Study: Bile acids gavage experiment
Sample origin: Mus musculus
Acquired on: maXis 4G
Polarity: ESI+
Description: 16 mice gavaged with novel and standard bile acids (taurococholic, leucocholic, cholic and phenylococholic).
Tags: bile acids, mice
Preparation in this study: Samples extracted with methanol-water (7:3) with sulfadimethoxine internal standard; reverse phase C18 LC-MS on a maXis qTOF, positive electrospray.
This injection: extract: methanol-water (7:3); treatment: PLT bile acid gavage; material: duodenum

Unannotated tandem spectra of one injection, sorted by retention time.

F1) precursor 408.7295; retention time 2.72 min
+++, over 20%: 102.0590 110.0762 129.1065 130.0883 136.0772 175.1211 187.1070 197.1299 201.1245 215.1403.

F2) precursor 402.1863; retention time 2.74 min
+++, over 20%: 110.0753 136.0780 165.0567 170.0931 182.0823 187.1088 229.1549 252.1092 309.1308 380.1657.

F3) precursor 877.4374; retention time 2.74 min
+++, over 20%: 663.3066 877.4468. ++, 5 to 20%: 352.1906 356.1515 359.1477 493.2059 664.2883 707.3398 874.4746 875.4482.

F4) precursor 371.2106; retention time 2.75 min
+++, over 20%: 86.1023 110.0759 129.1059 155.0843 157.1357 175.1211 229.1549 244.1656 272.1745 284.1243.

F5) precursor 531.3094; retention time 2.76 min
+++, over 20%: 130.0529 147.0792 173.1294 183.1140 187.1449 201.0886 201.1247 215.1387 218.1140 296.1969.

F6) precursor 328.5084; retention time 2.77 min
+++, over 20%: 84.0864 110.0740 129.1044 156.0799 166.0617 175.1189 183.1515 195.1158 229.1558 237.1315.

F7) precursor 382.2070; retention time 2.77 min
+++, over 20%: 110.0750 129.1051 156.0788 169.1351 186.1247 197.1291 269.1596. ++, 5 to 20%: 84.0856 120.0835 310.2117.

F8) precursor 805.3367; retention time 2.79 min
+++, over 20%: 129.1057 226.1172 244.1293 355.1640 433.1728 805.3463. ++, 5 to 20%: 213.0889 373.1729 388.1777 434.1750.

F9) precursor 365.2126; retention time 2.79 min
+++, over 20%: 110.0755 120.0842 124.0900 129.1057 136.0785 155.0863 156.0793 227.1148 266.1232 323.1427.

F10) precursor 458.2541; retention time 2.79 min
+++, over 20%: 187.1092 229.1558 245.1131. ++, 5 to 20%: 129.1064 143.1215 171.1152 188.1132 203.1041 215.1397 288.1550.

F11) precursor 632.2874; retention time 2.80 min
+++, over 20%: 86.1019 129.1066 187.0726 187.1102 215.1387 216.1007 229.1149 244.1304 288.1147 316.1097.

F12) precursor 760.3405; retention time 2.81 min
+++, over 20%: 86.1019 249.1076 326.1769 377.1967 454.2248 499.2648 502.2284 757.4127 758.3127 758.4182.

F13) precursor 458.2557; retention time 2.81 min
+++, over 20%: 86.1020 129.1051 143.1192 171.1158 185.1629 187.1077 215.1381 229.1571. ++, 5 to 20%: 120.0824 226.1169.

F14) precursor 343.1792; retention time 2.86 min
+++, over 20%: 86.1023 110.0746 120.0855 129.1054 156.0782 173.1292 175.1183. ++, 5 to 20%: 116.0739 180.1033 183.1525.

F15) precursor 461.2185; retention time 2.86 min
+++, over 20%: 86.1036 129.1055 147.0780 156.0793 185.1682 201.1225 215.1396 229.1181 231.0957 244.1289.

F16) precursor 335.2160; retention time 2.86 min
+++, over 20%: 86.1019 110.0757 120.0860 129.1053 143.1202 156.0805 157.1352 226.1584 244.1282. ++, 5 to 20%: 116.0739.

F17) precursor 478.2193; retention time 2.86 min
+++, over 20%: 110.0751 120.0848 129.1049 169.1357 199.1801 201.1250 215.1375 245.1298 262.1386 279.1337.

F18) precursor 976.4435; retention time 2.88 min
+++, over 20%: 532.2184 976.4471. ++, 5 to 20%: 344.2105 445.1945 458.2351. +, up to 5%: 343.2039 533.2301 773.3328 974.4282 974.5360.

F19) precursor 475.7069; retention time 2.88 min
+++, over 20%: 86.1013 120.0854 129.1058 147.1154 169.1357 187.1092 215.1394 229.1172 229.1573 262.1409.

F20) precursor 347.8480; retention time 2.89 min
+++, over 20%: 110.0755 120.0844 129.1048 141.1038 156.0786 173.1297 201.1263. ++, 5 to 20%: 169.0989 225.0996 296.1343.

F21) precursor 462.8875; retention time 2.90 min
+++, over 20%: 110.0751 120.0840 129.1065 156.0785 199.1093 245.1294 255.1440 296.1317 318.1658 423.2331.

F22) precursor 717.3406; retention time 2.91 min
+++, over 20%: 147.0775 258.1080 275.1379 488.2008 519.2059 702.3071 715.3346 715.3703 715.4092 717.3352.

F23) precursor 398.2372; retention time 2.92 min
+++, over 20%: 86.1017 141.1064 175.1202 199.1810 227.1745 384.1832. ++, 5 to 20%: 110.0754 169.0994 201.1260 229.1512.

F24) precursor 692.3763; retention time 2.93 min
+++, over 20%: 230.1153 241.0823 279.1366 318.1509 342.1270 360.1345 376.1841 413.1667 431.1801 690.3417.

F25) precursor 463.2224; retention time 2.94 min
+++, over 20%: 104.0570 110.0759 120.0834 129.1047 147.0785 156.0780 203.1221 243.1260 294.1439 380.2171.

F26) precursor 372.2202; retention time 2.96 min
+++, over 20%: 86.1022 110.0751 129.1049 143.0846 156.0795 175.1201 209.0964 213.0964 215.1421 246.1582.

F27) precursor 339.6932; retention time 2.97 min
+++, over 20%: 136.0782 193.0986. ++, 5 to 20%: 120.0832 129.1062 130.0900 147.1130 171.1141 181.0978 187.1439 199.1092.

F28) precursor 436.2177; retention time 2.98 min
+++, over 20%: 110.0753 120.0855 129.1049 136.0788 156.0778 173.1302 187.1095 197.1293 201.1243 217.1196.

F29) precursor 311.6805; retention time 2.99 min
+++, over 20%: 86.1015 120.0839 129.1054 165.1039 173.1297 258.1462. ++, 5 to 20%: 84.0868 128.1097 147.1153 257.1602.

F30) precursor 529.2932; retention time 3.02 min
+++, over 20%: 129.1049 187.1070 229.1553 231.0982 242.1503 300.1909. ++, 5 to 20%: 169.0989 173.0940 230.0763 244.1641.

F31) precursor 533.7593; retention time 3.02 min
+++, over 20%: 129.1058 173.0928 173.1295 201.1237 216.0983 229.1540 230.1581 244.1651 301.1481. ++, 5 to 20%: 244.1286.

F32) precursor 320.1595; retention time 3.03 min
+++, over 20%: 110.0748 120.0846 127.0895 129.1059 130.0876 132.1060 136.0783 143.1181 156.0787 173.1292.

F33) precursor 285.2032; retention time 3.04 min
+++, over 20%: 129.1058 130.0890 147.1156 226.1550 244.1660. ++, 5 to 20%: 84.0858 86.1018 183.1508 199.1805 245.1685.

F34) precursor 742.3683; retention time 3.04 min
+++, over 20%: 156.0786 269.1607 742.3702. ++, 5 to 20%: 110.0747 272.1599 298.1355 316.1504 456.2046 471.2172 474.2166.

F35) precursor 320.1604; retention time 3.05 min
+++, over 20%: 84.0866 86.1029 110.0752 120.0838 129.1058. ++, 5 to 20%: 136.0788 146.0985 157.1113 225.1740 242.1953.

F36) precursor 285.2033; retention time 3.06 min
+++, over 20%: 84.0853 86.1021 110.0770 129.1053 130.0882 147.1155 185.1659 244.1648. ++, 5 to 20%: 199.1786 226.1566.

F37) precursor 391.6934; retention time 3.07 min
+++, over 20%: 110.0756 120.0829 129.1065 136.0771 156.0786 167.0833 175.1217 215.1397 216.1240 235.1106.

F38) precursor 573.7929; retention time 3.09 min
+++, over 20%: 129.1059 147.1160 215.1409 244.1300 258.1453 275.1707 357.1767 358.1949 359.1952 573.7930.

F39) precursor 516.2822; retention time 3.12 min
+++, over 20%: 129.1054 187.1102 187.1468 213.1584 215.1396 227.1755 229.1193 229.1548 263.1740 311.1951.

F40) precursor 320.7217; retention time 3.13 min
+++, over 20%: 86.1009 120.0839 129.1058 130.0891 143.1202 147.1151 244.1649. ++, 5 to 20%: 84.0861 185.1656 245.1686.

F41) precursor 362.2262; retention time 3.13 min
+++, over 20%: 86.1023 110.0748 120.0859 155.0831 175.1207 185.1666 217.1338 255.1446 263.1394 272.1705.

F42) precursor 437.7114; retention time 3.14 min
+++, over 20%: 129.1063 155.0837 171.0779 186.1260 219.0800 247.0741 247.1125 283.1753. ++, 5 to 20%: 220.0807 263.1367.

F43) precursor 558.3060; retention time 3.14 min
+++, over 20%: 129.1056 147.0796 201.1240 215.1410 217.1203 229.1567 242.1492 243.1343 332.1441 459.2413.

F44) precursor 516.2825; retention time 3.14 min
+++, over 20%: 86.1016 129.1065 185.1658 197.1298 201.1215 215.1378 216.1231 217.1160 227.1036 263.1740.

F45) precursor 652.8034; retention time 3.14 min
+++, over 20%: 120.0865 129.1057 233.1649 244.1283 261.1578 314.1687 342.1782 650.3707 652.8063. ++, 5 to 20%: 229.0916.

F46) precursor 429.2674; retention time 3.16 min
+++, over 20%: 173.1299 229.1548. ++, 5 to 20%: 86.1024 101.0759 128.1102 129.1065 143.1212 183.1512 201.1239 230.1576.

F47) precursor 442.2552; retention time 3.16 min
+++, over 20%: 186.1253 229.1550. ++, 5 to 20%: 127.0908 129.1055 155.0835 215.1400 230.0798 230.1538 242.1490 357.1797.

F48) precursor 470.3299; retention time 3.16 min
+++, over 20%: 110.0744 120.0844 129.1043 130.0665 136.0785 143.1203 147.1153 159.0949 169.0784 244.1650.

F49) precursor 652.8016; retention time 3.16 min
+++, over 20%: 129.1051 199.1068 226.1202 229.0921 233.1637 314.1695 342.1771 540.2769 597.2692 652.8068.

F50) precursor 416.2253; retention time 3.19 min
+++, over 20%: 120.0840 143.1204 155.0820 159.1150 169.1365 197.1289 201.1235 217.1345 245.1273 272.1596.

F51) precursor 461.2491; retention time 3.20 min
+++, over 20%: 86.1012 129.1059 147.1157 156.0784 157.1350 173.1298 187.1084 201.1236 263.1375 310.1477.

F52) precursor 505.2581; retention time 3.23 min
+++, over 20%: 129.1055 133.0639 213.0882 215.1396 243.1337 244.1336. ++, 5 to 20%: 86.1019 216.1147 261.1441 372.1800.

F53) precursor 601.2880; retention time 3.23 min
+++, over 20%: 173.0930 173.1284 201.1240 228.1349 229.1189 313.2212 341.2145 442.2781 599.3853. ++, 5 to 20%: 143.1185.

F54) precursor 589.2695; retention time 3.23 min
+++, over 20%: 157.1345 185.1293 201.1244 213.1223 215.1397 229.1168 229.1542 243.1346 314.2087 358.1590.

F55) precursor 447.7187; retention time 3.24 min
+++, over 20%: 155.0845 195.0882 199.1827 227.1747 229.1552 244.1299. ++, 5 to 20%: 86.1021 110.0758 167.0941 178.0617.

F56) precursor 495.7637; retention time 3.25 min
+++, over 20%: 110.0750 136.0775 143.1203 169.1358 171.1131 197.1309 328.2219 410.7126 493.2024 493.2828.

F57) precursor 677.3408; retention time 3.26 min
+++, over 20%: 197.1301 201.1224 213.0872 229.1534 231.0983 286.1402 310.2098 330.1676 362.1370 677.3430.

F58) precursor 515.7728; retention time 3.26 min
+++, over 20%: 201.1249 215.1400 229.1531 263.1389 286.1384. ++, 5 to 20%: 173.0958 244.1322 264.1408 371.2262 469.2819.

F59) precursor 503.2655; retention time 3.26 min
+++, over 20%: 86.1021 120.0863 129.1051 159.0941 175.1186 201.1246 212.1272 215.1409 230.1382 243.1364.

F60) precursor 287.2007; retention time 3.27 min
+++, over 20%: 84.0858 86.1022 110.0773 129.1047 130.0895 147.1154 173.1298 174.1306 199.1810 260.1960.

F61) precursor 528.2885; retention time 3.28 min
+++, over 20%: 136.0789 147.0777 171.1136 217.1183 228.1347 229.1550. ++, 5 to 20%: 183.1483 215.1385 270.1779 284.1941.

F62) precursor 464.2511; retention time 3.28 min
+++, over 20%: 120.0848 217.1366 219.1347 221.1277 230.0800 245.1312 249.1219 269.1472 380.2143 392.2193.

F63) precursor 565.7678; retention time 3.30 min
+++, over 20%: 120.0829 187.0745 189.1241 201.1214 214.1189 215.1383 244.0917 258.1473 279.1317 302.0984.

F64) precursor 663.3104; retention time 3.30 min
+++, over 20%: 187.1076 201.1241 244.1297 300.1915 433.1755 628.3428 629.3472 660.3621 661.3181 661.3652.

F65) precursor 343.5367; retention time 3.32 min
+++, over 20%: 86.1016 120.0843 173.1307 229.1552 255.1459. ++, 5 to 20%: 103.0597 129.1053 175.1196 201.1255 272.1718.

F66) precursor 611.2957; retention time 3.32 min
+++, over 20%: 244.1290. ++, 5 to 20%: 155.0841 173.1310 187.1077 201.1253 229.1198 245.1317 314.2044 410.1922 424.2525.

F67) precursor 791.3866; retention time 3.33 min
+++, over 20%: 183.1505 211.1444 368.1396 374.2068 503.2498 578.2803 579.2830. ++, 5 to 20%: 214.1202 293.1145 791.3928.

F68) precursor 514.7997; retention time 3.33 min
+++, over 20%: 86.1022 136.0774 171.1122 187.1074 215.1392 228.1326 229.1204 229.1541 330.1631 514.8024.

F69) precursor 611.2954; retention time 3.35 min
+++, over 20%: 201.1246 244.1295. ++, 5 to 20%: 147.0799 155.0840 173.1309 187.1082 229.1170 229.1580 245.1332 611.2866.

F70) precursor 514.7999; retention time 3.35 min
+++, over 20%: 110.0747 120.0842 171.1155 187.1074 201.1232 215.1388 228.1348 229.1541 428.2632 514.8002.

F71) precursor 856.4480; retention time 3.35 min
+++, over 20%: 229.1522 443.2172 500.2460 610.3018 611.2742 628.3058 629.3055 856.4572. ++, 5 to 20%: 230.1612 330.1364.

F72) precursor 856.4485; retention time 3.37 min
+++, over 20%: 229.1540 244.1321 415.2357 443.2206 517.2659 610.2944 611.2897 628.3058 629.3063 856.4500.

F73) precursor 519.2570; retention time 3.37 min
+++, over 20%: 86.1015 110.0750 120.0836 129.1054 136.0794 147.1145 171.1120 187.1106 201.1247 247.0730.

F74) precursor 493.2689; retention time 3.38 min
+++, over 20%: 120.0842 129.1046 173.1300 201.1225 215.1400 217.1351 229.1169 229.1543 237.1251 279.1300.

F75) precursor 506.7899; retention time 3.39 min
+++, over 20%: 120.0824 129.1050 152.0845 175.1213 187.1070 201.1256 214.1211 215.1392 422.2648 468.2697.

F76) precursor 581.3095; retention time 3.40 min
+++, over 20%: 169.1378 197.1291 215.1387 272.1609. ++, 5 to 20%: 120.0871 171.1129 229.1152 229.1539 273.1632 579.3240.

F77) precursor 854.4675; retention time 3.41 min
+++, over 20%: 229.1537 538.2559 555.2869 651.3406 668.3716. ++, 5 to 20%: 442.2114 556.2879 652.3477 670.3483 854.4750.

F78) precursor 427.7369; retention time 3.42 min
+++, over 20%: 173.1286 229.1548. ++, 5 to 20%: 86.1024 110.0756 156.0800 183.1504 185.1681 187.1086 201.1229 279.1314.

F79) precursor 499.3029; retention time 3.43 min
+++, over 20%: 169.1356 197.1292 272.1593. ++, 5 to 20%: 120.0857 129.1045 175.1111 198.1287 215.1404 273.1626 467.2604.

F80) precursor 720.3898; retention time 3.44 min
+++, over 20%: 217.1191 229.1531 244.1288 297.1550 359.1573 387.2167 396.2240 631.3395 718.3742 720.3925.

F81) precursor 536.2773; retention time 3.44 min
+++, over 20%: 86.1010 110.0771 120.0846 129.1052 147.0795 230.1398 243.1334 277.1169 293.1490 294.1458.

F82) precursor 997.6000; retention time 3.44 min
+++, over 20%: 726.4486 997.6124. ++, 5 to 20%: 173.0861 204.0847 229.1544 244.1309 315.1710 329.1582 380.2064 994.5248.

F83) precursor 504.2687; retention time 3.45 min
+++, over 20%: 120.0838 129.1041 136.0788 173.1291 201.1243 211.1441 254.1467 258.1543 272.1583 391.1957.

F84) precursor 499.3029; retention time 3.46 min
+++, over 20%: 129.1048 169.1355 197.1301 201.1245 272.1601. ++, 5 to 20%: 86.1024 187.1103 254.1501 353.2174 371.2290.

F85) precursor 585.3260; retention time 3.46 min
+++, over 20%: 229.1554 230.0777 300.1906 343.1605. ++, 5 to 20%: 86.1003 129.1063 229.1201 230.1524 242.1488 529.3339.

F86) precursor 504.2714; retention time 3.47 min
+++, over 20%: 86.1014 120.0848 129.1048 136.0777 159.0936 201.1257 215.1373 231.1724 254.1499 272.1606.

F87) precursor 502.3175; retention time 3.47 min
+++, over 20%: 86.1029 110.0740 120.0845 136.0784 169.1341 173.1293 201.1240 212.1051 254.1498 272.1614.

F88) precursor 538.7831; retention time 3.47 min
+++, over 20%: 120.0850 129.1059 157.1361 201.1206 215.1384 229.1548 243.1316 249.1213 277.1150 294.1438.

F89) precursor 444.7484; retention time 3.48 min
+++, over 20%: 115.0904 143.0838 143.1208 147.1148 159.0937 204.1348 390.2121. ++, 5 to 20%: 129.1057 229.1550 258.1444.

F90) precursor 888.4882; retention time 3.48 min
+++, over 20%: 390.2145 888.4948. ++, 5 to 20%: 159.0960 213.1222 263.1380 329.1774 471.2852 499.2862 509.2596 685.3569.

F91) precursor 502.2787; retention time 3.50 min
+++, over 20%: 102.0607 110.0762 129.1068 136.0810 197.1293 201.1250 215.1372 229.1559 243.1342 263.1393.

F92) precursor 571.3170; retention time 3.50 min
+++, over 20%: 171.1507 199.1445 203.1211 213.1604 215.1382 229.1552 242.1509 245.1140 343.1969 358.1954.

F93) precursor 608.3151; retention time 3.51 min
+++, over 20%: 120.0845 201.1221 231.1147 235.1141 237.1242 249.1234 259.1052 322.1854 344.1775 387.1644.

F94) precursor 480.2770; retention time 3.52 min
+++, over 20%: 110.0750 129.1053 136.0778 186.1270 187.1089 197.1262 201.1257 215.1370 217.1551 328.1954.

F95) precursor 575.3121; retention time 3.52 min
+++, over 20%: 203.1425 215.1407 217.1349 229.1556 243.1343 244.1368 245.1320 334.1789 356.1633 374.1728.

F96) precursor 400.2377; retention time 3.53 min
+++, over 20%: 120.0845 143.1201 157.1000 171.1143 173.1295 185.0946 229.1552 255.1462. ++, 5 to 20%: 86.1018 187.1460.

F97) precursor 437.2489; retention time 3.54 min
+++, over 20%: 120.0843 129.1040 143.1207 175.1205 183.1502 201.1229 204.1033 229.1564 292.2029 428.2602.

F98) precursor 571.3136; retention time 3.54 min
+++, over 20%: 120.0844 129.1067 171.1155 171.1506 201.1236 211.1454 213.1618 215.1398 229.1548 343.1977.

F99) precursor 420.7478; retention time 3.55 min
+++, over 20%: 120.0843 187.1119 225.1720 230.1388 233.1140 242.1967 270.1917. ++, 5 to 20%: 183.1506 337.2099 385.2299.

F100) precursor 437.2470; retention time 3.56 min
+++, over 20%: 120.0842 129.1072 143.1198 147.0465 183.1517 187.1079 204.1025 211.1453 275.1768 292.2010.

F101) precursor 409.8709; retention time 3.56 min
+++, over 20%: 120.0840 129.1064 130.0665 159.0937 166.0871 175.1216 196.1441 197.1288 229.1568 304.1610.

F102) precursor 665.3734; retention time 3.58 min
+++, over 20%: 201.1237 219.1353 229.1196 330.1670 387.1856 486.2575. ++, 5 to 20%: 230.1188 599.3405 603.3167 665.3706.

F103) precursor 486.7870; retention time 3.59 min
+++, over 20%: 129.1064 140.0726 147.1146 159.1144 185.0955 187.1082 215.1384 229.1550 246.1823 314.1717.

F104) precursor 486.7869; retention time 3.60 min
+++, over 20%: 129.1056 140.0742 147.1151 159.1164 185.0934 199.1796 215.1389 229.1540 246.1828 314.1710.

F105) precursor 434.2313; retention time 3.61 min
+++, over 20%: 86.1021 156.0787 175.1209 187.1078 215.1378 226.1176 228.1360 232.1397 272.1615 345.2242.

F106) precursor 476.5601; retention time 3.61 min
+++, over 20%: 110.0752 120.0843 129.1057 173.1301 183.1145 187.1487 213.0861 215.1407 229.1184 263.1369.

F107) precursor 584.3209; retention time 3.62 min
+++, over 20%: 129.1056 183.1493 211.1434 229.1544 479.2553 479.7583. ++, 5 to 20%: 120.0831 173.1306 201.1240 261.1584.

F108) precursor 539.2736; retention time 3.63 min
+++, over 20%: 129.1040 186.1241 201.1237 215.1392 229.1557 247.1099 283.1763 454.2341 502.2542 529.2786.

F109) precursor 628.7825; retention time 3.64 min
+++, over 20%: 105.0703 216.0982 345.1416 522.2736. ++, 5 to 20%: 147.1142 181.0624 199.0711 217.1037 278.1509 523.2759.

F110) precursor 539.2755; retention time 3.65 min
+++, over 20%: 201.1230 215.1395 230.1382 233.1634 247.1095 263.1424 279.1349 283.1760 454.2283 529.2796.

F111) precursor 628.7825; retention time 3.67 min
+++, over 20%: 105.0707 216.0985 345.1407 522.2738. ++, 5 to 20%: 120.0842 147.1149 181.0605 199.0704 278.1519 523.2769.

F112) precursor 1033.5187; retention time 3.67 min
+++, over 20%: 435.1902 506.2242 599.3369 600.3411 1033.5249. ++, 5 to 20%: 436.1901 437.1906 486.2554 528.2997 581.3280.

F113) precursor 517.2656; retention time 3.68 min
+++, over 20%: 86.1013 143.1201 150.0597 171.1152 173.1304 201.1252 215.1406 229.1545 285.1564 435.1894.

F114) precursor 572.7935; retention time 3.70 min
+++, over 20%: 86.1021 120.0841 129.1066 189.1228 199.1818 226.1188 230.0775 243.1379 356.2175 357.2123.

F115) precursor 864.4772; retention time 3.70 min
+++, over 20%: 229.1512 244.1267 387.1824 515.2791 576.2653 662.3564 663.3535 775.4341 862.4549 864.4866.

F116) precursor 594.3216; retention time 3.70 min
+++, over 20%: 86.1022 169.1362 186.1241 201.1261 217.1383 229.1552 245.1292 263.1360 359.1707 592.2900.

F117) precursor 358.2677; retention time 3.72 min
+++, over 20%: 86.1029. ++, 5 to 20%: 84.0887 103.0597 120.0847 129.1070 132.0994 170.0613 183.1283 199.1823 235.0824.

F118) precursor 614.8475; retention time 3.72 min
+++, over 20%: 201.1242 229.1189 244.1294. ++, 5 to 20%: 129.1056 217.1573 258.1443 261.1582 302.1477 357.2134 502.2684.
